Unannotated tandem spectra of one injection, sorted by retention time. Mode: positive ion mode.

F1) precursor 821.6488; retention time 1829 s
# m/z (Th) | rel. int.
86.1181 | 6
104.0601 | 1
124.9180 | 2
146.9250 | 2
184.0420 | 100
184.9520 | 16
209.9910 | 1
228.1520 | 2
616.7040 | 1
638.6710 | 33
652.5721 | 1
762.2560 | 1
762.6040 | 13
763.2410 | 2

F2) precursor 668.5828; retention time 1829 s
# m/z (Th) | rel. int.
73.9791 | 28
74.9781 | 25
109.0770 | 26
123.0720 | 10
149.0710 | 23
221.8610 | 10
238.0400 | 11
239.1020 | 13
261.0120 | 11
276.2101 | 13
312.3321 | 24
371.1180 | 15
417.4841 | 10
469.7040 | 13
477.1040 | 11
501.2670 | 17
557.4340 | 100
571.8160 | 17
579.4371 | 10
586.1600 | 10
613.4330 | 64
651.5210 | 28

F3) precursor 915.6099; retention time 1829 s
# m/z (Th) | rel. int.
103.9730 | 4
184.0600 | 20
205.2331 | 2
242.0381 | 5
256.0110 | 5
258.2020 | 3
267.7850 | 4
285.8411 | 2
404.1210 | 2
447.3600 | 3
448.2730 | 29
504.2470 | 2
518.3120 | 4
528.1841 | 2
536.3130 | 2
614.7760 | 3
630.4230 | 3
631.3721 | 100
686.5740 | 49
732.6381 | 3
733.1511 | 3
869.7430 | 7

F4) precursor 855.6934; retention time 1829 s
# m/z (Th) | rel. int.
86.1040 | 8
87.0981 | 1
104.0010 | 3
124.9170 | 3
164.9210 | 1
184.0551 | 100
185.1020 | 24
185.9841 | 12
241.8711 | 3
340.1030 | 1
473.3590 | 1
511.4620 | 2
589.5340 | 1
672.6470 | 2
731.5530 | 1
796.5970 | 3

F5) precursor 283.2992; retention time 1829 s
# m/z (Th) | rel. int.
54.9621 | 11
88.1100 | 39
142.0851 | 100
268.9240 | 2

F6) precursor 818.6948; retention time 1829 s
# m/z (Th) | rel. int.
87.0450 | 2
124.9960 | 3
184.0621 | 100
185.0830 | 30
186.0621 | 21
187.0240 | 5
188.0990 | 1
635.6130 | 1
759.6460 | 1

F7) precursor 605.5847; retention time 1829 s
# m/z (Th) | rel. int.
69.8990 | 6
71.0551 | 6
81.0361 | 10
81.9720 | 6
83.0831 | 10
95.0900 | 22
97.1170 | 6
109.1130 | 7
135.1760 | 9
149.0900 | 7
264.1940 | 12
265.2581 | 23
266.2990 | 23
273.1941 | 6
284.1430 | 5
299.3400 | 73
300.3070 | 43
300.7770 | 5
346.2010 | 32
347.3500 | 72
550.4890 | 10
571.5760 | 100

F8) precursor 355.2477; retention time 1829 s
# m/z (Th) | rel. int.
56.9790 | 11
72.9980 | 69
75.0090 | 4
91.0741 | 59
92.9710 | 3
95.0960 | 3
97.0481 | 2
101.0480 | 2
123.1240 | 2
136.9941 | 3
147.0521 | 2
149.1611 | 2
151.0540 | 3
165.0240 | 3
221.1090 | 3
249.1930 | 13
267.1411 | 9
268.9691 | 17
277.1570 | 5
285.0620 | 100
285.7231 | 2
303.1740 | 2

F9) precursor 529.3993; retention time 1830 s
# m/z (Th) | rel. int.
59.9030 | 2
86.0250 | 4
102.1030 | 4
103.1370 | 4
104.1251 | 77
105.1350 | 15
123.1251 | 2
184.0670 | 100
185.0550 | 25
202.1920 | 6
226.2021 | 2
312.1501 | 2
327.3330 | 2
355.2271 | 2
368.9460 | 2
369.3831 | 12
389.0530 | 3
411.3020 | 2
418.4371 | 2
453.3180 | 2
495.5521 | 2
512.4250 | 21

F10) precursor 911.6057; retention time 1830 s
# m/z (Th) | rel. int.
86.0410 | 24
104.1220 | 41
125.0461 | 5
184.0860 | 100
260.8990 | 6
264.2590 | 6
266.8660 | 7
268.0430 | 5
282.1151 | 9
283.8960 | 71
442.1871 | 4
485.3560 | 4
512.1510 | 9
571.2880 | 10
612.6191 | 4
646.7140 | 21
668.3281 | 9
816.5911 | 13
875.4070 | 9
875.9780 | 4
893.4400 | 13
893.7670 | 13

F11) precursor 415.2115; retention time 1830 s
# m/z (Th) | rel. int.
70.9970 | 7
72.9491 | 23
74.0150 | 4
89.0781 | 3
91.0360 | 26
102.1370 | 6
105.0031 | 3
110.9801 | 8
120.0970 | 100
123.0460 | 7
128.9640 | 11
133.0380 | 4
135.0291 | 3
150.9701 | 5
202.0420 | 5
216.0370 | 9
230.2670 | 4
309.3061 | 3
344.8591 | 11
345.7450 | 30
346.1590 | 32
399.8760 | 6

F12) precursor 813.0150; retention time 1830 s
# m/z (Th) | rel. int.
97.9420 | 2
182.9170 | 7
183.7890 | 100
264.2881 | 8
612.6990 | 5
736.6310 | 1
795.7730 | 3

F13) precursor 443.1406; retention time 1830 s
# m/z (Th) | rel. int.
56.9661 | 6
73.0120 | 1
121.0570 | 5
139.1241 | 14
149.0260 | 3
157.0340 | 2
167.0200 | 3
185.1171 | 23
203.0750 | 100
220.8911 | 3
221.2130 | 1
222.0590 | 3
238.7440 | 2
239.1640 | 3
239.9870 | 3
300.0570 | 2
315.2401 | 2

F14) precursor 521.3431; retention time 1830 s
# m/z (Th) | rel. int.
86.0500 | 7
102.1030 | 8
104.1021 | 64
105.1231 | 20
158.8861 | 3
184.0670 | 100
185.0621 | 36
216.1790 | 3
222.8290 | 5
227.1431 | 3
264.2751 | 7
265.1681 | 6
266.8631 | 3
284.7090 | 5
286.1660 | 3
299.2630 | 6
300.1720 | 3
301.0881 | 4
346.7290 | 4
444.3451 | 3
485.2801 | 3
503.3330 | 25

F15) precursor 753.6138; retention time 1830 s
# m/z (Th) | rel. int.
86.1100 | 4
87.0860 | 1
125.0800 | 2
184.1021 | 100
185.0690 | 27
186.0560 | 13
570.6640 | 5

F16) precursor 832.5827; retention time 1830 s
# m/z (Th) | rel. int.
81.0290 | 1
86.0480 | 10
125.0721 | 1
146.9061 | 4
167.0050 | 1
184.0461 | 100
184.9691 | 4
285.0031 | 2
299.1920 | 3
341.4210 | 2
355.0340 | 6
361.1441 | 1
429.2401 | 1
489.2461 | 1
612.6420 | 4
613.0950 | 1
627.5721 | 3
630.6111 | 2
649.5610 | 29
650.1401 | 2
773.5051 | 9
792.7110 | 1

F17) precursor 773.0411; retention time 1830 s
# m/z (Th) | rel. int.
86.0881 | 6
124.9940 | 4
184.0560 | 100
185.0200 | 10
221.0130 | 3
314.0001 | 5
314.3590 | 41
355.8441 | 4
383.8020 | 7
425.8240 | 5
439.7180 | 3
467.7261 | 6
468.0310 | 4
510.0070 | 10
513.9230 | 8
525.8370 | 3
541.7181 | 3
542.0480 | 3
562.8700 | 5
577.9750 | 7
605.0830 | 6
715.1020 | 4

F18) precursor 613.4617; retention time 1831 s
# m/z (Th) | rel. int.
81.0980 | 7
95.1271 | 8
97.0781 | 5
109.0890 | 4
121.1061 | 4
135.1161 | 4
264.2570 | 24
313.2970 | 47
314.3240 | 52
339.3050 | 44
340.2701 | 53
341.2770 | 5
342.3051 | 5
389.1960 | 15
391.4440 | 4
445.2940 | 87
483.3321 | 6
500.3860 | 25
501.3720 | 100
539.4280 | 16
557.4310 | 93
578.5781 | 99

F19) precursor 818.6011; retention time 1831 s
# m/z (Th) | rel. int.
86.1021 | 4
87.0740 | 2
124.9871 | 2
184.0560 | 100
185.0190 | 28
186.0161 | 21
187.0161 | 4
188.1150 | 1
759.7090 | 1

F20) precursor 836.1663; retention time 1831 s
# m/z (Th) | rel. int.
86.0960 | 9
146.9301 | 6
184.0611 | 37
185.0951 | 2
613.6530 | 4
631.6160 | 1
652.7130 | 16
653.6550 | 100
654.3330 | 2
776.5341 | 4
777.1050 | 2
777.6561 | 44
778.2621 | 3

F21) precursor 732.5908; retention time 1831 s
# m/z (Th) | rel. int.
71.0470 | 2
86.0840 | 4
125.0380 | 1
184.0190 | 100
185.0190 | 14
592.6940 | 13

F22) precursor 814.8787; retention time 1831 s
# m/z (Th) | rel. int.
95.8690 | 25
97.9470 | 37
100.0300 | 100
113.0860 | 5
120.0201 | 4
126.0640 | 81
126.8510 | 79
143.8670 | 3
185.8710 | 83
264.2840 | 89
265.2971 | 58
278.2160 | 3
391.4300 | 4
612.6480 | 10
613.6550 | 83
631.7141 | 14
737.6671 | 19
796.7720 | 64

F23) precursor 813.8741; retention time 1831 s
# m/z (Th) | rel. int.
88.0150 | 35
92.0070 | 3
98.1110 | 35
98.8741 | 28
100.9610 | 4
104.8500 | 17
106.9130 | 22
115.0720 | 2
117.9380 | 2
120.0980 | 2
123.8560 | 2
126.0010 | 13
127.9120 | 30
183.0490 | 100
185.8050 | 11
264.2760 | 55
278.3180 | 2
390.4720 | 2
612.6500 | 34
630.6720 | 6
736.6870 | 5
795.7360 | 2

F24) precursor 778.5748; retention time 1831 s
# m/z (Th) | rel. int.
86.0150 | 1
146.8950 | 7
184.0941 | 20
185.2210 | 2
186.1060 | 1
262.1701 | 3
264.0980 | 1
387.2710 | 3
389.3620 | 1
595.4750 | 1
614.6700 | 3
632.6970 | 1
637.7111 | 1
652.6630 | 9
653.6160 | 9
654.2380 | 6
654.6741 | 100

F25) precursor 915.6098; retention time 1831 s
# m/z (Th) | rel. int.
86.0871 | 7
184.0010 | 18
259.0270 | 7
259.8970 | 6
284.0220 | 4
306.0100 | 18
310.1141 | 5
449.1171 | 10
450.3411 | 14
504.1570 | 4
573.1721 | 10
573.5161 | 6
574.2060 | 15
631.4341 | 7
632.1500 | 10
632.4850 | 17
632.9490 | 3
633.3920 | 100
688.5520 | 28
794.4730 | 4
812.5121 | 5
871.4670 | 7

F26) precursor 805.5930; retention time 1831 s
# m/z (Th) | rel. int.
71.0040 | 2
80.9550 | 1
86.0410 | 7
87.0460 | 2
95.0290 | 2
98.0081 | 1
143.0790 | 2
146.9240 | 8
164.9700 | 1
184.1200 | 100
185.1261 | 7
262.1270 | 1
283.2310 | 2
495.3300 | 2
600.6260 | 2
608.4440 | 1
621.4380 | 6
622.5471 | 37
664.6161 | 5
745.7401 | 2
746.3311 | 4
746.6700 | 2

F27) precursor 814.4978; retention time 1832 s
# m/z (Th) | rel. int.
86.8920 | 26
95.0750 | 1
98.0060 | 1
100.0470 | 1
104.9340 | 5
183.9380 | 100
186.0230 | 3
265.2531 | 3
613.6720 | 4
737.6630 | 1
796.7271 | 4

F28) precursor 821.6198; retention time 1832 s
# m/z (Th) | rel. int.
86.0790 | 6
104.1161 | 2
124.9881 | 2
184.1281 | 100
185.1060 | 22
186.0790 | 4
308.2990 | 1
638.2401 | 1
638.6940 | 12
762.6120 | 7

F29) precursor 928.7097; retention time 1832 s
# m/z (Th) | rel. int.
85.0070 | 4
97.0201 | 2
111.1501 | 2
184.0051 | 20
252.0340 | 7
253.1791 | 6
264.8640 | 9
265.3321 | 100
282.0770 | 7
283.2121 | 6
290.9380 | 3
340.4191 | 3
574.5751 | 3
586.5510 | 2
587.3350 | 3
587.7180 | 9
588.6910 | 9
589.7031 | 18
604.3350 | 3
605.6220 | 14
605.9980 | 3
631.2160 | 2

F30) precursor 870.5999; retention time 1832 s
# m/z (Th) | rel. int.
86.0741 | 32
87.0850 | 4
104.1060 | 17
184.1190 | 77
185.1280 | 12
186.0990 | 6
220.1251 | 4
258.1241 | 5
259.1530 | 6
295.8761 | 4
448.1490 | 6
449.2551 | 10
571.2560 | 5
573.2791 | 22
589.6721 | 5
631.4660 | 4
632.3720 | 100
632.9871 | 5
687.6210 | 62
793.6780 | 7
811.4580 | 8
870.5950 | 14

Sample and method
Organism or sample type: Homo sapiens
Mass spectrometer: Orbitrap Eclipse
Method: MS/MS in quadrupole linear ion trap
Material: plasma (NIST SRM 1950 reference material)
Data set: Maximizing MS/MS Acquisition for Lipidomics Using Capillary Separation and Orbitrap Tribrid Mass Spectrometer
